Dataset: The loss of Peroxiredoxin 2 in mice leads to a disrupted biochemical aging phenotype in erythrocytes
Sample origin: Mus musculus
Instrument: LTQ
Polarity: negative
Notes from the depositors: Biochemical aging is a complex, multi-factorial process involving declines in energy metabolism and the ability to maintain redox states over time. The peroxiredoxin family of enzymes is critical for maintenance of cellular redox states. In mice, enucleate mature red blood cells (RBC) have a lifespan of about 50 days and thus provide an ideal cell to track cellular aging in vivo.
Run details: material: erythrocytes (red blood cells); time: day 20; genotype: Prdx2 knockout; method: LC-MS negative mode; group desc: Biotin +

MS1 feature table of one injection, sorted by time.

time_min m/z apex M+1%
0.69 661.7 1.1e4 -
0.69 132.1 1.1e4 -
0.69 536.4 1.1e4 -
0.69 644.3 1.1e4 -
0.69 547.4 1.1e4 -
0.69 294.8 1.0e4 -
0.69 764.9 9.9e3 -
0.69 815.2 9.2e3 -
0.69 798.6 9.1e3 -
0.69 900.7 9.1e3 -
0.69 417.6 8.7e3 -
0.69 908.7 7.9e3 -
0.69 116.1 7.6e3 -
0.69 894.0 7.5e3 -
0.69 687.6 7.2e3 -
0.69 544.2 7.2e3 -
0.69 104.1 5.4e3 -
0.69 539.9 1.2e4 -
0.69 521.7 1.2e4 -
0.69 676.5 1.2e4 -
0.69 755.8 1.1e4 -
0.69 844.5 1.1e4 -
0.69 432.4 1.1e4 -
0.69 874.3 1.1e4 -
0.69 703.5 9.6e3 -
0.69 765.8 9.1e3 -
0.69 214.2 9.1e3 -
0.69 684.1 9.0e3 -
0.69 724.0 8.8e3 -
0.69 679.6 8.3e3 -
0.69 843.2 8.1e3 -
0.69 832.6 5.9e3 -
0.70 731.2 1.2e4 -
0.70 749.4 1.2e4 -
0.70 686.0 1.2e4 -
0.70 537.6 1.2e4 -
0.70 620.9 1.2e4 -
0.70 382.0 1.2e4 -
0.70 777.6 1.1e4 -
0.70 713.2 1.1e4 -
0.70 298.8 1.1e4 -
0.70 136.1 1.0e4 -
0.70 911.2 9.7e3 -
0.70 758.8 9.5e3 -
0.70 540.9 9.0e3 -
0.70 891.3 8.8e3 -
0.70 704.0 8.5e3 -
0.70 820.6 7.6e3 -
0.70 858.6 7.1e3 -
0.70 812.0 6.9e3 -
0.70 789.2 6.4e3 -
0.71 437.8 1.2e4 -
0.71 835.5 1.2e4 -
0.71 514.9 1.2e4 -
0.71 736.6 1.2e4 -
0.71 888.6 1.1e4 53
0.71 746.7 1.1e4 -
0.71 631.5 1.1e4 -
0.71 797.6 1.1e4 -
0.71 704.9 1.1e4 -
0.71 782.2 1.0e4 -
0.71 832.2 1.0e4 -
0.71 375.9 9.8e3 -
0.71 721.3 9.7e3 -
0.71 247.9 9.4e3 -
0.71 759.6 9.3e3 -
0.71 826.0 9.3e3 -
0.71 658.9 9.1e3 -
0.71 800.5 9.0e3 -
0.71 175.1 8.6e3 -
0.71 275.0 8.4e3 -
0.71 781.3 8.3e3 -
0.71 869.7 6.2e3 -
0.71 770.9 1.2e4 -
0.71 254.2 1.1e4 -
0.71 681.5 1.1e4 -
0.71 640.5 1.1e4 -
0.71 824.7 1.1e4 -
0.71 684.8 1.0e4 -
0.71 534.8 1.0e4 -
0.71 423.7 1.0e4 -
0.71 787.2 1.0e4 -
0.71 168.2 1.0e4 -
0.71 225.2 9.6e3 -
0.71 760.3 8.6e3 -
0.71 322.9 8.0e3 -
0.71 801.4 7.6e3 -
0.71 731.9 7.3e3 -
0.71 794.2 7.0e3 -
0.71 916.8 6.1e3 -
0.72 680.6 1.2e4 -
0.72 548.7 1.2e4 -
0.72 616.6 1.2e4 -
0.72 557.7 1.1e4 -
0.72 597.7 1.1e4 -
0.72 559.9 9.7e3 -
0.72 689.6 9.6e3 -
0.72 769.7 9.4e3 -
0.72 715.7 9.2e3 -
0.72 174.2 9.0e3 -
0.72 697.7 8.1e3 -
0.72 467.8 7.7e3 -
0.72 477.9 7.3e3 -
0.72 338.0 6.5e3 -
0.73 625.9 9.3e3 -
0.73 748.0 9.2e3 -
0.73 218.3 9.0e3 -
0.73 585.3 8.8e3 -
0.73 527.8 7.8e3 -
0.74 470.8 1.1e4 -
0.74 774.0 1.0e4 -
0.74 226.0 9.8e3 -
0.74 256.4 6.7e3 -
0.74 537.8 6.2e3 -
0.74 128.4 6.0e3 -
0.74 320.7 6.0e3 -
0.74 212.2 5.3e3 -
0.74 191.1 3.4e3 -
0.75 181.1 3.2e3 -
0.75 279.2 2.3e3 -
0.75 565.6 2.3e3 -
0.75 458.9 2.1e3 -
0.75 449.6 2.1e3 -
0.76 153.1 9.5e3 -
0.76 588.1 6.7e3 -
0.76 321.1 6.3e3 -
0.76 249.1 4.2e3 -
0.76 205.0 2.8e3 -
0.76 304.0 2.3e3 -
0.76 339.0 2.0e3 -
0.76 614.6 1.9e3 -
0.76 235.2 1.3e3 -
0.76 365.5 1.2e3 -
0.76 377.1 7.0e3 -
0.76 393.0 6.6e3 -
0.76 214.2 4.2e3 -
0.76 337.2 3.0e3 -
0.76 265.1 2.8e3 -
0.76 126.2 2.4e3 -
0.76 418.6 1.3e3 -
0.77 341.7 6.3e3 -
0.77 335.9 3.5e3 -
0.77 435.8 3.4e3 -
0.77 309.2 3.3e3 -
0.77 190.1 3.2e3 -
0.77 401.1 2.5e3 -
0.77 352.3 1.5e3 -
0.77 673.1 1.3e3 24
0.77 381.1 1.3e3 -
0.77 110.2 1.2e3 -
0.77 504.0 1.0e3 -
0.77 238.1 9.3e2 -
0.78 114.2 5.7e3 -
0.78 436.2 4.4e3 -
0.78 661.9 3.4e3 -
0.78 192.0 2.6e3 -
0.79 134.3 6.7e3 -
0.79 345.3 5.4e3 -
0.79 195.1 3.7e3 -
0.79 357.2 2.9e3 35
0.79 652.9 2.3e3 -
0.79 379.1 1.4e3 -
0.79 502.0 1.3e3 -
0.79 380.1 1.1e3 -
0.79 176.1 2.3e3 -
0.79 378.1 1.7e3 -
0.80 253.1 1.0e4 -
0.80 207.0 4.2e3 -
0.80 468.2 2.1e3 -
0.80 384.0 2.0e3 -
0.80 216.1 1.7e3 -
0.80 368.2 1.5e3 -
0.80 299.2 1.3e3 -
0.81 234.4 1.2e3 -
0.82 217.0 2.4e3 -
0.82 243.2 2.0e3 -
0.82 264.2 1.3e3 -
0.82 228.1 1.1e4 -
0.82 237.1 1.3e3 -
0.82 314.0 1.1e3 -
0.82 313.0 1.0e3 -
0.83 140.1 2.6e3 -
0.83 312.2 9.9e2 -
0.83 273.9 9.6e2 -
0.84 316.3 1.2e3 -
0.84 473.1 1.1e3 -
0.85 268.0 1.1e3 -
0.86 210.1 1.7e3 -
0.87 330.0 1.7e3 -
0.87 524.1 1.2e3 29
0.87 507.1 9.4e2 -
0.88 338.2 1.7e3 -
0.88 282.4 1.6e3 -
0.88 271.2 1.3e3 -
0.88 344.4 1.1e3 -
0.89 180.1 2.6e3 -
0.89 196.1 2.1e3 -
0.90 120.3 3.8e3 -
0.90 558.1 1.9e3 -
0.90 326.1 1.7e3 -
0.91 643.1 2.1e3 25
0.91 239.1 1.5e3 -
0.91 206.1 1.2e3 -
0.91 321.8 1.1e3 -
0.91 506.0 2.4e3 -
0.91 260.3 1.7e3 -
0.91 351.5 1.3e3 -
0.92 543.8 2.4e3 29
0.92 502.9 1.0e3 -
0.93 252.3 1.4e3 -
0.93 328.6 1.1e3 -
0.93 482.4 9.6e2 29
0.94 263.9 9.8e3 -
0.96 359.9 4.2e3 25
0.96 485.1 1.7e3 27
0.96 202.2 1.4e3 -
0.96 247.1 1.2e3 -
0.96 359.1 9.6e2 -
0.97 316.4 1.8e3 -
0.97 363.3 9.7e2 -
0.97 224.1 3.2e3 -
0.98 344.4 1.3e3 -
0.98 335.2 1.1e3 -
0.99 338.5 1.1e3 -
1.00 117.2 7.2e3 -
1.00 244.4 2.3e3 -
1.00 268.2 1.1e3 -
1.00 487.0 1.1e3 -
1.00 488.2 9.8e2 -
1.01 127.2 1.1e4 -
1.01 144.3 5.4e3 -
1.01 100.2 3.5e3 -
1.01 264.2 1.3e3 -
1.03 222.5 2.7e3 -
1.03 176.2 1.8e3 -
1.03 257.2 1.2e3 -
1.03 244.0 1.8e3 -
1.03 416.8 1.0e3 -
1.03 328.2 9.4e2 -
1.04 320.4 2.3e3 15
1.04 478.0 9.3e2 -
1.05 221.1 1.6e3 -
1.06 299.3 9.2e2 -
1.07 434.1 1.8e3 -
1.07 329.2 1.2e3 -
1.08 239.1 1.6e3 -
1.09 224.1 4.6e3 -
1.09 111.3 3.2e3 -
1.09 473.1 1.1e3 -
1.10 240.1 1.2e3 -
1.10 167.1 8.3e3 -
1.10 338.1 3.0e3 -
1.10 325.1 2.3e3 23
1.10 330.5 1.6e3 34
1.10 339.1 1.6e3 -
1.11 302.9 1.1e4 17
1.11 196.9 9.4e3 -
1.11 182.2 3.8e3 -
1.11 211.1 2.8e3 -
1.11 215.1 2.7e3 -
1.11 251.0 2.2e3 -
1.11 341.2 2.1e3 28
1.11 249.1 2.0e3 -
1.11 262.9 1.0e3 -
1.12 212.2 5.8e3 -
1.12 235.0 1.8e3 -
1.12 274.3 1.0e3 -
1.13 312.5 1.1e3 -
1.14 329.7 1.1e3 -
1.15 423.0 2.7e3 -
1.15 267.0 1.5e3 -
1.15 328.9 1.0e3 -
1.18 344.1 1.1e3 -
1.18 274.7 9.9e2 -
1.19 360.1 5.5e3 20
1.19 381.1 1.6e3 -
1.19 382.0 9.7e2 -
1.19 160.2 1.8e3 -
1.19 506.1 1.2e3 -
1.20 244.4 2.0e3 -
1.20 260.9 1.5e3 -
1.20 343.5 1.1e3 -
1.20 311.2 9.4e2 -
1.21 364.2 3.4e3 31
1.21 220.2 1.6e3 -
1.21 514.2 1.2e3 31
1.22 378.1 6.2e3 29
1.22 229.8 1.1e4 21
1.22 229.1 4.3e3 -
1.22 623.7 1.3e3 -
1.22 288.1 1.1e3 -
1.23 354.9 1.9e3 -
1.23 356.1 1.2e3 -
1.25 566.1 2.7e3 -
1.25 111.3 3.3e3 -
1.25 535.0 1.1e3 -
1.26 330.3 1.8e3 -
1.26 326.2 1.5e3 -
1.27 748.2 1.7e3 -
1.27 274.9 1.3e3 -
1.27 301.1 1.2e3 -
1.28 566.2 1.4e3 49
1.28 328.3 9.8e2 -
1.28 442.6 9.6e2 -
1.28 532.7 9.7e2 -
1.28 327.2 9.4e2 -
1.29 293.2 3.1e3 -
1.30 360.1 1.4e3 -
1.30 247.0 1.1e3 -
1.30 268.3 9.4e2 -
1.31 258.9 9.8e2 -
1.31 534.1 9.6e2 -
1.31 757.3 1.3e3 -
1.32 697.7 1.0e4 28
1.32 540.1 6.0e3 -
1.32 274.4 4.0e3 -
1.32 699.7 3.9e3 -
1.32 692.1 3.1e3 -
1.32 300.4 1.2e3 -
1.32 263.1 1.2e3 -
1.33 274.2 2.6e3 -
1.33 348.0 1.3e3 37
1.33 280.5 1.2e3 -
1.34 160.2 2.1e3 -
1.34 682.0 2.0e3 -
1.34 350.2 1.9e3 -
1.34 684.1 1.1e3 -
1.34 285.5 9.7e2 -
1.35 224.1 4.9e3 -
1.35 120.3 4.3e3 -
1.35 328.7 1.2e3 -
1.36 330.7 1.2e3 -
1.36 324.6 1.1e3 -
1.37 664.2 5.2e3 -
1.37 247.1 1.1e3 -
1.38 144.3 3.8e3 -
1.38 243.2 2.6e3 -
1.38 306.1 1.3e3 -
1.38 222.9 5.2e3 -
1.38 466.0 4.6e3 -
1.38 204.0 1.4e3 -
1.38 333.5 9.5e2 -
1.39 218.2 1.1e4 -
1.39 402.3 2.8e3 30
1.39 250.2 1.0e3 -
1.40 217.1 3.8e3 -
1.40 193.2 3.1e3 -
1.40 375.1 1.5e3 -
1.40 670.1 1.4e3 59
1.40 272.2 9.2e2 -
1.41 106.5 1.2e4 -
1.41 194.2 7.5e3 -
1.41 267.0 4.2e3 -
1.41 222.2 2.7e3 -
1.41 289.2 1.9e3 26
1.41 305.2 1.4e3 -
1.41 372.8 1.2e3 -
1.41 192.1 1.0e3 -
1.41 797.9 9.9e2 -
1.41 130.2 6.1e3 -
1.41 233.1 1.9e3 -
1.41 316.8 1.9e3 -
1.42 407.0 4.6e3 -
1.42 459.1 1.5e3 -
1.42 460.3 1.0e3 33
1.42 376.2 9.4e2 -
1.43 261.1 1.6e3 -
1.43 299.1 1.0e3 -
1.45 377.0 7.7e3 -
1.45 244.8 3.0e3 -
1.45 188.2 2.0e3 -
1.45 206.2 1.3e3 -
1.45 311.1 1.1e3 -
1.46 364.0 1.9e3 -
1.46 324.0 9.9e2 -
1.46 308.1 9.4e2 -
1.47 286.2 1.3e3 -
1.47 285.3 1.2e3 -
1.48 328.9 9.7e2 -
1.49 280.7 1.0e3 -
1.49 328.3 1.0e3 -
1.50 268.1 9.7e2 -
1.51 228.1 4.5e3 -
1.51 295.2 1.3e3 -
1.52 302.2 3.3e3 34
1.52 282.3 1.1e3 -
1.52 266.2 9.5e2 -
1.52 291.1 9.3e2 -
1.53 378.2 2.6e3 24
1.54 237.2 1.8e3 -
1.54 364.2 1.7e3 -
1.54 242.2 1.5e3 -
1.54 363.1 4.2e3 -
1.54 247.0 1.4e3 -
1.55 355.2 1.8e3 -
1.55 240.1 1.0e3 -
1.56 259.2 2.3e3 -
1.56 239.0 1.9e3 -
1.56 293.2 1.6e3 27
1.56 202.2 1.1e3 -
